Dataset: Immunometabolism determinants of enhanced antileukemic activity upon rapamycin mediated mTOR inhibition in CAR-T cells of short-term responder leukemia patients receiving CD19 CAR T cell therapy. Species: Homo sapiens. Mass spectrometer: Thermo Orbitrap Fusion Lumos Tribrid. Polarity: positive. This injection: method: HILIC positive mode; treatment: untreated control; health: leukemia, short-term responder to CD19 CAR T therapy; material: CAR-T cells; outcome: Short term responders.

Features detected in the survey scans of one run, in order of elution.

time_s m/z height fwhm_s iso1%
647 679.0132 1.7e5 5 -
647 408.9602 1.6e5 4 -
648 74.0964 1.0e6 3 -
648 128.9535 6.9e5 4 -
648 180.9786 3.8e5 8 -
648 124.0869 2.9e5 15 -
648 638.9987 2.0e5 4 -
648 362.9573 1.6e5 6 -
648 228.9837 1.3e5 5 -
648 299.0095 1.3e5 7 -
648 344.9846 8.3e5 6 -
648 217.1047 7.7e5 21 -
648 102.1277 6.7e5 9 -
648 292.9600 5.9e5 5 -
648 244.9541 5.5e5 5 -
648 226.9881 5.1e5 5 -
648 81.0447 5.0e5 5 -
648 556.9952 3.7e5 5 -
648 374.9627 3.7e5 5 -
648 426.9878 3.4e5 6 17
648 366.9752 2.9e5 6 -
648 86.0964 2.6e5 19 -
648 334.1065 2.4e5 6 -
648 271.9729 2.2e5 4 -
648 448.9783 1.9e5 5 -
648 456.9658 1.9e5 4 -
648 246.9512 1.8e5 5 -
648 139.1230 1.6e5 17 -
648 100.1121 1.5e5 10 -
648 326.9571 1.5e5 4 -
649 164.9300 1.9e5 6 -
649 216.0996 1.4e5 5 -
649 282.9778 1.3e5 5 -
649 329.0059 1.3e5 6 -
649 162.9070 1.2e5 7 -
649 118.1226 1.4e6 7 7
650 383.0372 1.1e6 5 17
650 465.0399 4.7e5 2 -
650 467.0493 2.8e5 2 -
650 547.0425 2.4e5 2 -
650 165.0509 1.6e5 13 -
651 355.0203 1.3e6 2 -
651 311.0567 9.1e5 3 -
651 529.0800 6.2e5 3 -
651 551.0620 5.9e5 3 -
651 507.0979 3.1e5 2 34
651 521.0358 2.7e5 2 -
651 166.0167 1.8e5 3 -
651 497.0760 1.8e5 2 -
651 499.0536 1.6e5 2 -
651 300.0311 1.5e5 5 -
651 559.1063 9.2e5 3 -
651 537.1245 5.4e5 3 -
651 218.0279 4.2e5 5 -
651 279.0523 3.7e5 5 -
651 319.1010 3.1e5 3 -
651 340.0786 1.8e5 4 -
651 747.1032 1.4e5 2 -
651 725.1212 1.4e5 3 -
651 288.2536 1.3e5 15 -
651 379.0387 1.2e5 3 -
651 733.1653 1.2e5 2 -
652 581.0883 6.3e5 3 8
652 515.1424 2.6e5 3 -
652 199.0534 2.6e5 4 -
652 362.0606 2.2e5 3 -
652 755.1474 1.6e5 3 -
652 196.0460 1.5e6 3 -
652 74.0964 1.0e6 4 -
652 290.0784 9.6e5 5 11
652 589.1329 9.4e5 3 -
652 348.1239 7.5e5 3 -
652 370.1057 7.1e5 3 -
652 545.1689 6.6e5 3 -
652 567.1506 5.7e5 3 -
652 213.0232 4.9e5 4 -
652 125.1073 4.8e5 19 -
652 312.0602 4.6e5 6 -
652 611.1146 4.3e5 3 -
652 392.0877 4.1e5 3 -
652 429.0677 3.3e5 3 -
652 175.0673 3.2e5 3 -
652 523.1870 2.9e5 3 -
652 414.0697 2.7e5 4 -
652 777.1292 1.8e5 3 -
652 276.9898 1.7e5 5 -
652 381.0216 1.6e5 3 -
652 317.0083 1.6e5 5 -
652 486.1199 1.5e5 3 -
652 351.1314 1.4e5 2 -
652 365.0913 1.4e5 3 -
652 251.9698 1.3e5 3 -
652 721.5059 1.3e5 8 -
652 373.1135 1.2e5 3 -
652 343.1096 1.2e5 2 -
652 255.0080 1.2e5 3 -
652 366.0084 1.2e5 3 -
653 162.9978 3.3e5 5 -
653 359.1245 2.2e5 5 -
653 359.0398 2.1e5 3 -
653 235.0053 2.1e5 4 -
653 337.0578 1.9e5 3 -
653 282.0268 1.6e5 4 -
653 588.1299 1.2e5 3 -
654 224.0702 3.5e5 7 -
654 246.0521 1.9e5 5 -
654 479.1114 1.3e6 2 -
654 200.0230 1.4e5 11 -
655 447.0756 6.0e5 2 -
655 148.0427 2.2e5 2 -
656 278.0655 5.4e5 7 -
656 239.1369 5.0e5 6 -
656 629.2266 4.9e5 6 -
656 259.0724 8.3e5 7 -
656 240.1225 5.5e5 5 -
656 225.0905 3.1e5 7 -
657 737.7863 1.2e6 5 -
657 129.1022 1.0e6 6 -
657 221.0954 7.8e5 5 -
657 81.0447 7.4e5 10 -
657 618.7378 7.0e5 6 82
657 243.1297 5.3e5 5 -
657 157.1336 5.3e5 5 -
657 497.1709 4.5e5 5 -
657 99.0908 4.2e5 5 -
657 242.0986 3.8e5 5 -
657 171.1492 3.8e5 252 -
657 238.5989 3.7e5 6 -
657 115.0866 3.4e5 6 -
658 241.0959 8.8e5 5 -
658 369.2166 8.6e5 3 -
658 279.0594 6.4e5 6 -
658 195.0797 5.5e5 5 -
658 241.0869 5.3e5 5 -
658 235.1817 5.0e5 6 -
658 119.3005 3.5e5 2 -
658 503.1814 3.5e5 5 -
658 81.9204 3.4e5 4 -
658 97.0760 2.9e5 9 -
658 178.2867 9.5e5 5 -
658 152.0372 8.0e5 5 -
658 515.1596 7.4e5 5 -
658 451.1890 7.3e5 4 -
658 475.1892 6.1e5 4 -
658 279.0987 4.5e5 5 -
658 235.1848 4.0e5 5 -
658 239.6158 3.7e5 4 -
658 344.1845 3.1e5 5 -
658 106.2689 3.0e5 4 -
658 124.7964 2.7e5 4 -
659 618.2359 1.4e6 5 41
659 473.1712 1.3e6 6 -
659 102.1277 8.3e5 10 -
659 302.1147 7.2e5 6 -
659 711.2695 6.0e5 4 -
659 342.1692 4.7e5 4 -
659 80.1310 3.4e5 10 -
660 74.0964 9.5e5 7 -
660 299.0438 3.2e5 5 -
660 523.1649 3.0e5 3 -
660 235.0734 1.1e6 10 -
660 104.0706 5.7e5 11 -
660 202.2166 2.3e5 85 -
661 781.2484 5.4e5 2 -
661 125.1073 4.7e5 4 -
661 543.1502 1.3e6 3 22
661 118.0862 3.2e5 10 -
661 173.0785 2.7e5 37 -
661 625.1533 2.3e5 3 -
661 103.9554 1.3e5 13 -
662 447.0758 8.0e5 7 -
662 257.0548 3.3e5 5 -
662 124.0869 3.0e5 5 -
662 512.1815 1.6e5 4 -
663 341.0284 3.5e5 9 -
663 343.0253 1.2e5 8 -
663 274.0833 9.0e5 7 -
663 219.0313 2.7e5 11 -
663 529.0788 2.2e5 6 -
663 254.9829 1.6e5 11 -
663 301.0342 1.3e5 8 -
663 170.1003 1.2e5 14 -
664 351.0014 1.3e6 10 11
664 125.1073 5.1e5 4 -
664 296.0654 3.4e5 5 -
664 95.0604 2.7e5 116 -
664 323.0624 2.0e5 8 -
664 241.0230 1.9e5 6 -
664 167.0229 1.5e5 13 -
664 433.0044 5.3e5 9 12
664 197.0591 3.2e5 6 -
664 284.9725 2.4e5 15 -
664 515.0073 1.3e5 9 -
665 128.9535 3.8e5 4 -
665 202.9693 2.2e5 14 -
665 219.0411 1.5e5 5 -
665 292.9599 1.4e5 14 -
665 387.0549 1.4e5 10 -
666 83.0604 1.3e6 6 -
666 81.0447 5.1e5 12 -
667 344.9844 5.1e5 24 12
667 80.1310 2.1e5 49 -
667 368.0472 1.5e5 11 -
667 106.0862 4.4e5 5 -
668 83.0604 1.3e6 5 -
668 262.9815 7.8e5 49 10
668 125.1073 6.0e5 2 -
668 208.0750 5.6e5 4 -
668 130.1590 3.6e5 10 -
668 230.0571 2.6e5 4 -
668 226.9880 2.5e5 16 -
668 140.1046 1.9e5 33 -
668 426.9876 1.9e5 18 -
668 252.0390 1.8e5 4 -
668 324.9214 1.3e5 31 -
669 242.1152 1.3e6 5 10
669 264.0971 5.6e5 4 10
669 244.9541 2.6e5 18 -
670 80.9478 2.3e5 11 -
670 164.0069 1.2e5 32 -
671 125.1073 5.8e5 9 -
671 130.1590 3.7e5 3 -
673 128.9535 5.4e5 28 -
673 124.0869 5.0e5 21 -
673 83.0604 1.4e6 9 -
673 181.0335 8.2e5 31 -
673 106.0862 4.2e5 7 -
673 162.0087 2.7e5 43 -
673 86.0964 2.5e5 39 -
674 146.9804 1.4e6 22 -
674 87.0916 3.4e5 2 -
674 80.9478 2.5e5 5 -
674 198.9955 1.3e5 5 -
674 247.0040 1.3e5 38 -
674 267.9680 1.2e5 14 -
675 177.0135 1.2e5 6 -
676 81.0447 4.9e5 8 -
676 102.1277 7.1e5 26 -
676 242.9728 1.8e5 32 -
677 184.0945 7.6e5 4 8
677 132.0655 3.0e5 3 -
677 222.0908 2.8e5 4 -
677 244.0727 1.5e5 5 -
677 298.0251 1.4e5 5 -
677 130.1591 3.5e5 8 -
678 225.2075 8.8e5 46 -
678 134.0188 4.7e5 5 -
678 106.0862 4.3e5 2 -
678 176.0295 1.3e5 11 -
679 136.0481 6.1e5 2 -
680 90.0550 3.8e5 7 -
680 133.0738 1.8e5 4 -
680 146.0924 6.0e5 5 5
680 258.0438 3.3e5 4 -
680 329.0921 2.2e5 3 -
680 307.1102 1.4e5 4 -
681 130.1591 3.8e5 8 -
682 264.0972 7.1e5 4 11
682 114.1026 3.4e5 8 -
683 139.1230 2.2e5 137 -
684 146.9804 1.4e6 5 -
684 74.0964 1.3e6 25 -
684 83.0604 1.3e6 7 -
684 106.0862 5.0e5 6 -
685 267.0092 1.4e5 29 -
686 169.0642 3.7e5 6 -
686 191.0461 2.2e5 6 -
686 213.0280 2.1e5 5 -
686 279.0364 1.2e5 4 -
687 106.0862 5.4e5 5 -
687 321.0468 3.7e5 5 11
687 411.1343 2.1e5 4 -
687 433.1159 1.7e5 4 -
687 253.1330 1.6e5 3 -
687 663.4530 1.5e5 63 54
687 455.0978 1.4e5 4 -
687 403.0496 1.2e5 4 -
687 152.0376 1.2e5 5 -
688 146.9804 1.3e6 6 -
688 125.1073 6.3e5 11 -
688 297.0026 1.2e5 5 -
688 226.2109 1.1e5 42 -
689 504.2647 1.2e5 6 -
691 130.1590 3.7e5 3 -
691 80.9479 3.4e5 18 -
691 82.9449 1.4e5 4 -
691 74.0964 1.4e6 10 -
692 124.0869 5.0e5 2 -
692 302.9396 2.7e5 32 -
692 162.9070 1.6e5 45 -
692 90.0552 1.5e5 4 -
692 158.1540 1.4e5 113 -
692 130.1590 3.7e5 7 -
692 129.0659 3.1e5 5 -
692 107.9668 1.3e5 44 -
693 104.0706 3.8e5 3 -
693 87.0441 1.4e5 6 -
694 160.1332 6.4e5 5 10
694 164.0294 2.3e5 10 -
694 117.0659 1.2e5 10 -
694 298.0252 1.5e5 4 -
694 86.0600 1.4e5 6 -
695 118.1226 1.5e6 11 -
695 140.0019 1.4e6 33 -
695 83.0604 1.4e6 19 -
695 134.0189 7.4e5 4 -
695 216.0220 2.2e5 4 -
695 145.9856 1.5e5 127 -
695 460.2387 1.2e5 5 -
695 120.0655 1.9e5 12 -
696 118.0862 5.7e5 4 7
696 81.0447 4.8e5 2 -
697 247.0578 1.4e6 4 7
697 291.0218 9.7e5 4 8
697 269.0398 9.4e5 4 8
697 106.0862 6.3e5 25 6
697 88.0757 1.6e5 66 -
697 101.0597 1.3e5 5 -
697 391.0579 1.3e6 4 12
697 120.0032 6.9e5 2 -
697 148.0427 5.2e5 4 -
697 413.0400 3.8e5 4 15
697 122.0812 2.2e5 14 -
697 98.9842 2.1e5 4 -
697 102.0550 1.7e5 43 -
698 125.1073 6.2e5 6 -
698 416.2128 2.1e5 5 20
699 146.9804 1.4e6 11 -
700 120.0032 9.2e5 5 -
700 124.0869 5.2e5 8 -
700 284.0095 2.2e5 7 -
700 202.0063 1.8e5 8 -
700 81.0447 5.0e5 4 -
701 258.9802 1.9e5 22 -
701 92.0369 1.6e5 71 -
701 277.0829 3.4e5 5 -
702 255.1010 6.5e5 5 6
702 377.1418 1.8e5 5 -
702 274.0923 1.4e5 5 -
702 299.0648 1.2e5 6 -
703 372.1864 3.2e5 5 15
703 303.0682 9.4e5 4 9
703 125.1073 6.1e5 6 -
703 325.0500 5.3e5 4 9
703 124.0869 5.2e5 4 -
703 164.9300 3.4e5 28 -
703 347.0319 3.3e5 4 -
703 199.9989 1.3e5 50 -
704 102.1277 7.0e5 20 -
704 180.9785 6.2e5 49 5
704 81.0447 4.8e5 11 -
704 142.9481 4.1e5 23 -
705 97.0760 2.1e5 144 -
706 74.0964 1.4e6 10 -
706 236.9983 4.6e5 29 8
706 130.1590 3.7e5 15 -
706 124.0869 5.2e5 4 -
707 241.0234 1.4e5 22 -
708 104.1069 4.9e5 2 -
709 338.0507 3.5e5 3 -
709 362.0951 5.0e5 5 -
709 595.1532 2.0e5 4 -
709 365.0695 1.4e5 5 -
709 378.0595 1.2e5 6 -
710 468.6228 1.6e5 3 -
710 226.0841 5.1e5 7 -
710 124.0869 5.1e5 6 -
710 184.0734 4.5e5 5 -
710 131.0531 4.5e5 3 15
710 356.0780 4.3e5 5 15
710 86.0964 3.1e5 21 -
710 259.1073 2.7e5 4 -
710 408.6436 2.1e5 3 -
710 374.0507 1.9e5 5 -
710 248.0660 1.9e5 3 -
710 124.9997 1.7e5 5 -
710 426.1616 1.5e5 2 -
710 537.6966 1.3e5 3 -
711 400.0508 3.5e5 6 -
711 442.1261 3.2e5 5 -
711 492.6687 2.7e5 3 48
711 361.1089 1.4e5 4 -
711 460.0990 1.3e5 5 -
711 494.1008 1.2e5 5 -
711 445.1350 1.2e5 4 -
711 101.0709 3.1e5 8 -
711 380.0172 1.4e5 5 -
711 151.0478 1.4e5 6 -
711 221.5669 1.3e5 5 -
711 506.1012 1.2e5 6 -
712 102.0550 1.9e5 29 -
712 148.0735 1.7e5 5 -
713 337.1095 2.5e5 5 -
713 226.0500 2.0e5 9 -
713 371.0470 1.6e5 6 -
713 359.0914 6.5e5 5 10
713 353.0744 2.3e5 6 -
713 331.0926 2.2e5 6 -
713 273.0433 1.5e5 6 -
713 527.1422 1.3e5 4 -
